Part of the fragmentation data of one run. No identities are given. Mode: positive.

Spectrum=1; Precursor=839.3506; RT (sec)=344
# Ion m/z	abundance
698.5143	1000
654.5443	795
653.5406	346
697.5104	292
652.5354	285
696.5060	170
651.5324	55
695.5024	35

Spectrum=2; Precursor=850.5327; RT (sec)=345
# Ion m/z	abundance
850.5436	1000
695.5009	569
651.5319	214
184.0733	27
832.5933	14

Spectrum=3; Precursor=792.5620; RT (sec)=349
# Ion m/z	abundance
792.5530	1000
603.5337	786
184.0730	172
775.5440	72
651.5342	20

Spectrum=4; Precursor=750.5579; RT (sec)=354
# Ion m/z	abundance
750.5557	1000
609.4870	666
184.0725	113

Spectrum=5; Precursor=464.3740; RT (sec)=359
# Ion m/z	abundance
464.3708	1000
447.1162	964
343.0138	817
431.0875	659
74.0988	420
431.3827	153
341.0158	133
342.0175	130
447.3452	109
149.0238	101
147.0658	87
326.9836	87
447.3850	83
423.3234	79
405.3743	62
88.1135	50
73.0478	49
171.1363	49

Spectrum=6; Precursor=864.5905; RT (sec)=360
# Ion m/z	abundance
723.5311	1000
806.5660	256
385.2722	36
184.0728	31
679.5625	21

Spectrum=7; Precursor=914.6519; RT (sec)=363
# Ion m/z	abundance
856.5810	1000
729.5794	219
184.0729	89
829.5485	41
815.5349	26
869.3596	21

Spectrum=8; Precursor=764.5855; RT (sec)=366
# Ion m/z	abundance
623.5018	1000
579.5342	382
706.5372	90
184.0739	24
313.2747	23

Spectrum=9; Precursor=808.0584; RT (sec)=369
# Ion m/z	abundance
184.0732	1000
185.0761	220
125.0001	65
804.9937	44
86.0984	27

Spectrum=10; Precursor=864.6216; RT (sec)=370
# Ion m/z	abundance
723.5323	1000
806.5681	655
679.5641	76
184.0733	63
385.2740	38

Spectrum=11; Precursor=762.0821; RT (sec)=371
# Ion m/z	abundance
184.0731	1000
577.5275	317
125.0007	112
621.5010	90
185.0730	80
186.0774	78
577.5005	77
621.4698	64
186.1008	58
623.5316	48
760.1344	35

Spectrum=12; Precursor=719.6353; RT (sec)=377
# Ion m/z	abundance
184.0729	1000
185.0760	344
186.0770	146
701.5825	49
125.0001	31
717.2973	24

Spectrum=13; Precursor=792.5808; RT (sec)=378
# Ion m/z	abundance
651.5223	1000
650.5200	165
649.5147	102
607.5552	55
623.5003	37

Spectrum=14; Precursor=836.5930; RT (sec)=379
# Ion m/z	abundance
651.5330	1000
695.5010	126
184.0730	59
185.0764	24
186.0779	21

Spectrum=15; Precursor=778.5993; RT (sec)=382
# Ion m/z	abundance
637.5145	1000
184.0721	487
720.5493	432
623.5044	397
579.5315	203
758.5688	144
735.4229	88
593.5441	56
733.5621	50
732.5587	44
606.5472	34
776.1053	31
758.5284	26
343.1950	22

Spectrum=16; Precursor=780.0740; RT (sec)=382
# Ion m/z	abundance
759.5673	1000
721.4779	805
184.0727	723
758.5682	700
760.5748	491
597.4818	478
638.5227	178
185.0759	114
575.5021	112
732.5417	91
721.5461	87
721.5734	84
146.9804	75
733.5512	64
778.0499	62
624.5137	49
597.5242	46
638.4880	38

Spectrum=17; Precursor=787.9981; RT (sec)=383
# Ion m/z	abundance
184.0731	1000
782.5435	556
782.5706	517
185.0771	186
759.5624	185
758.5508	168
646.4849	165
788.0026	165
783.5760	119
782.6094	119
647.4719	103
650.5307	93
599.5017	89
767.5316	84
758.5884	84
759.5930	84
647.5085	72
186.0778	69

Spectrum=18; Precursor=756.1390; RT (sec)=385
# Ion m/z	abundance
184.0728	1000
732.5401	349
753.5663	230
601.5204	222
731.6057	209
754.5486	195
572.4808	185
697.5081	179
753.5962	177
600.5077	142
573.4832	116
86.0980	93
615.5510	72
735.5677	70
696.4475	68
146.9803	59
733.5264	52
696.4871	51

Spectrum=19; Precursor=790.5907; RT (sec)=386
# Ion m/z	abundance
649.5172	1000
605.5502	146
732.5533	41
184.0733	28

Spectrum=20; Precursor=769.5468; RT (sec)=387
# Ion m/z	abundance
769.5457	1000
628.5270	922
626.5193	223
627.5230	203
340.2919	47
341.2953	37
339.2896	25

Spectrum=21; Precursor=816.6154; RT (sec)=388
# Ion m/z	abundance
675.5314	1000
758.5673	160
184.0732	24

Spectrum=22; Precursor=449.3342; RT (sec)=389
# Ion m/z	abundance
449.3392	1000
59.0630	697
367.1977	33
350.3409	20
347.2258	18

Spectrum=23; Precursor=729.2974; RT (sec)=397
# Ion m/z	abundance
184.0732	1000
711.5934	695
549.5420	234
264.2679	165
548.5391	131
531.5372	82
706.5306	73
265.2708	67
710.6262	61
586.5458	45
125.0024	43
363.2812	40
282.2883	35
252.2647	32
366.2741	30
519.5465	28
727.2991	28
362.2826	26

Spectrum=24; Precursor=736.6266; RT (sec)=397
# Ion m/z	abundance
184.0730	1000
185.0760	498
186.0775	243
734.2228	87
125.0000	53

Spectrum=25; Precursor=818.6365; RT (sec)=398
# Ion m/z	abundance
760.5822	1000
184.0726	484
677.5456	478
735.5699	274
731.6040	124
734.5698	51

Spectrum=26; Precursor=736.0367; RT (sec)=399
# Ion m/z	abundance
184.0731	1000
185.0757	259
125.0002	67
733.2242	40
86.0984	28

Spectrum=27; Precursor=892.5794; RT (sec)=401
# Ion m/z	abundance
892.5842	1000
834.5974	895
751.5635	531
832.5325	118
184.0728	80
734.5627	48
707.5933	28
652.5278	22
550.5582	20

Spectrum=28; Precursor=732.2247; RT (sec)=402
# Ion m/z	abundance
184.0731	1000
185.0756	105
714.5966	24
125.0004	23

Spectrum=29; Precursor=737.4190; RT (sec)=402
# Ion m/z	abundance
184.0733	1000
185.0763	452
186.0776	337
735.2260	54
187.0803	45
124.9997	30

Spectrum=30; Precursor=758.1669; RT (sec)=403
# Ion m/z	abundance
184.0733	1000
756.5469	63
734.5639	61
185.0766	52
698.4760	33
699.4742	30
740.6087	26
125.0007	25
574.4880	24
575.4884	21

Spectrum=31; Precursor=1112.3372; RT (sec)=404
# Ion m/z	abundance
734.5698	1000
1112.3309	763
756.5482	709
697.4680	98
757.5439	54
184.0724	48
573.4814	43
735.5422	32
748.5737	26

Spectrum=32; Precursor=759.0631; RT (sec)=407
# Ion m/z	abundance
184.0721	1000
734.5629	165
756.5500	141
757.5437	122
735.5610	122
185.0747	95
723.5012	45
124.9992	40
599.5135	24
478.3198	22
600.5158	21
574.4877	21

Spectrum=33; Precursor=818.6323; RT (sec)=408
# Ion m/z	abundance
760.5800	1000
677.5457	241
184.0728	138
633.5750	31

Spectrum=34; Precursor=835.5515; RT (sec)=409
# Ion m/z	abundance
184.0725	1000
185.0748	341
832.9323	230
124.9999	103
184.9618	50
86.0979	39
525.3708	37
524.3676	33
184.8561	28
652.5331	26

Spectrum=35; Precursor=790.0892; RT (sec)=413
# Ion m/z	abundance
184.0722	1000
185.0763	279
186.0779	204
605.5487	170
649.5170	138
651.5428	52
125.0002	39
787.0695	28
187.0821	25

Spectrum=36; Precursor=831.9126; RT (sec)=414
# Ion m/z	abundance
811.6006	1000
810.6002	885
184.0731	406
812.6089	169
603.5400	163
744.5589	125
786.6086	56
788.4384	46
786.5859	36
828.5408	35
185.0737	34
368.1984	32
504.1837	30
748.5883	29
788.4843	25
812.6318	24
748.5460	22
185.0855	21

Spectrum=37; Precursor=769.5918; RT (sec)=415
# Ion m/z	abundance
628.5355	1000
627.5336	132
341.3052	92
342.3087	85

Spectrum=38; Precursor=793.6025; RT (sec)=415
# Ion m/z	abundance
652.5359	1000
651.5333	265
654.2117	30
650.4548	26
341.3054	24
342.3089	21
791.0212	20

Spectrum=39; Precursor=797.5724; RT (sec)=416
# Ion m/z	abundance
797.5699	1000
656.5529	446
654.5471	136
655.5491	118
628.5364	82
184.0729	49
786.5996	46
761.5790	42
760.5894	27
783.5720	26
784.5691	25
653.5588	25
782.5783	19
762.5954	18
653.5255	17
652.5349	17
782.5464	16
627.5344	15

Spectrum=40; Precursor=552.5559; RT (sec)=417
# Ion m/z	abundance
534.5228	1000
264.2686	806
516.5134	120
282.2791	112
252.2692	72
504.5151	31

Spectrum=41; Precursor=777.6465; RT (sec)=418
# Ion m/z	abundance
777.6387	1000
386.2763	773
636.5420	731
184.0730	628
385.2729	557
414.3091	498
413.3050	349
392.2912	348
393.2950	292
364.2620	226
365.2657	159
627.5356	94
768.5587	82
759.5474	79
769.5567	75
628.5358	75
509.2815	54
508.2814	46

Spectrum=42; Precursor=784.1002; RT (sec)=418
# Ion m/z	abundance
184.0733	1000
600.5025	139
724.4971	137
735.5802	101
756.5385	84
578.5110	70
725.4877	69
146.9811	61
628.5543	55
627.5421	51
734.5792	51
185.0776	42
763.4501	38
761.5838	38
757.5706	37
641.9040	34
601.5157	33
478.3266	30

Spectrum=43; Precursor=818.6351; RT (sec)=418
# Ion m/z	abundance
677.5463	1000
760.5806	923
184.0727	158
633.5771	60
810.5932	55

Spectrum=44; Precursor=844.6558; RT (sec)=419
# Ion m/z	abundance
786.5961	1000
184.0727	124
659.5931	72
761.5776	47
703.5645	29

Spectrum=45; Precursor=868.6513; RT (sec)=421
# Ion m/z	abundance
810.5975	1000
868.6489	223
184.0733	106
683.5952	30

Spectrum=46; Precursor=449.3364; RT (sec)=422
# Ion m/z	abundance
449.3374	1000
59.0633	793
407.3908	35
123.1140	29

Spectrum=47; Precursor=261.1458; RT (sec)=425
# Ion m/z	abundance
98.9765	1000
99.9808	302
159.0324	302
140.0025	283
160.0357	268
141.0045	255
201.0638	183
158.9979	150
201.1018	107
83.0005	73
141.0426	73
220.0552	57
160.0496	51
159.9956	46
54.9878	44
220.1160	42
200.0670	40
178.0507	28

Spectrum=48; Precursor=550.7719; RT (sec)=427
# Ion m/z	abundance
264.2666	1000
533.5414	656
534.5443	438

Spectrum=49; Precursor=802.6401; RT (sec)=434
# Ion m/z	abundance
744.5873	1000
385.2730	164
184.0726	160
418.3069	90
661.5504	63
759.5186	25

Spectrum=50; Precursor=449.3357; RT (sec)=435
# Ion m/z	abundance
449.3381	1000
59.0638	638
350.3338	22
59.0864	13

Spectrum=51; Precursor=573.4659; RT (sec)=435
# Ion m/z	abundance
573.4672	1000
500.4450	586
59.0635	264
434.4031	158
123.1158	57
571.7186	35
356.2844	31

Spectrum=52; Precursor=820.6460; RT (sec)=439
# Ion m/z	abundance
762.5980	1000
184.0733	200
679.5630	141

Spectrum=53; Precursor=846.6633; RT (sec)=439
# Ion m/z	abundance
788.6135	1000
846.6514	322
184.0719	128
763.6008	41

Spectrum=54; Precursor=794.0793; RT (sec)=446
# Ion m/z	abundance
652.5292	1000
788.6108	644
653.5474	344
184.0744	265
763.5999	114
735.5676	97
790.6273	95
789.6262	95
794.0783	93
506.3610	85
605.5651	79
504.3368	78
653.5763	76
185.0762	75
651.5183	67
186.0822	60
524.3764	52
651.4671	38

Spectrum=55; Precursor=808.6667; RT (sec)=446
# Ion m/z	abundance
790.6495	1000
808.6569	525
628.5994	377
184.0721	330
264.2687	143
610.5906	129
788.6152	88
504.3408	76
667.5789	73
262.2509	61
646.6141	60
505.3476	59
506.3602	42
749.5558	39
606.5400	37
789.6103	35
185.0756	33
507.3653	32

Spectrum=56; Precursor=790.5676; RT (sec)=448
# Ion m/z	abundance
184.0728	1000
185.0755	519
186.0770	252
788.0984	150
124.9996	63
385.2733	24

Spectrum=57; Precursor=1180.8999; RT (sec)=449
# Ion m/z	abundance
1180.8961	1000
810.5936	466
788.6115	425
789.6151	243
811.5934	219
784.5826	219
762.6003	201
763.6022	94
785.5809	92
184.0743	60
751.5038	30
790.6193	28
785.5480	22
725.4988	16
808.0330	14
627.5325	14
752.5294	12
504.3385	12

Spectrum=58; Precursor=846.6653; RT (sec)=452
# Ion m/z	abundance
788.6139	1000
846.6653	207
184.0731	111
661.6099	33

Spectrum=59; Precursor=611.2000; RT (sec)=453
# Ion m/z	abundance
356.0702	1000
355.0682	633
576.5053	204
221.0844	176
266.9977	171
281.0506	171
282.0519	157
267.9999	143
401.9854	124
222.0851	113
313.2725	88
416.0376	84
578.1262	80
400.9858	75
337.2730	74
338.2755	62
314.2757	60
575.4993	58

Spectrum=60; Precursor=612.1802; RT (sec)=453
# Ion m/z	abundance
612.1815	1000
357.0681	257
355.0683	146
356.0699	91
281.0503	49
221.0838	49
283.0485	41
268.9962	38
266.9985	37
402.9814	32
417.0346	27
223.0810	22
282.0506	21
579.1180	21
267.9982	18
577.5165	17
222.0853	16
147.0654	15

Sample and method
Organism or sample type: Mus musculus
Material: retina
Genotype: db/db
Enos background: +/+
Health: diabetic
Project: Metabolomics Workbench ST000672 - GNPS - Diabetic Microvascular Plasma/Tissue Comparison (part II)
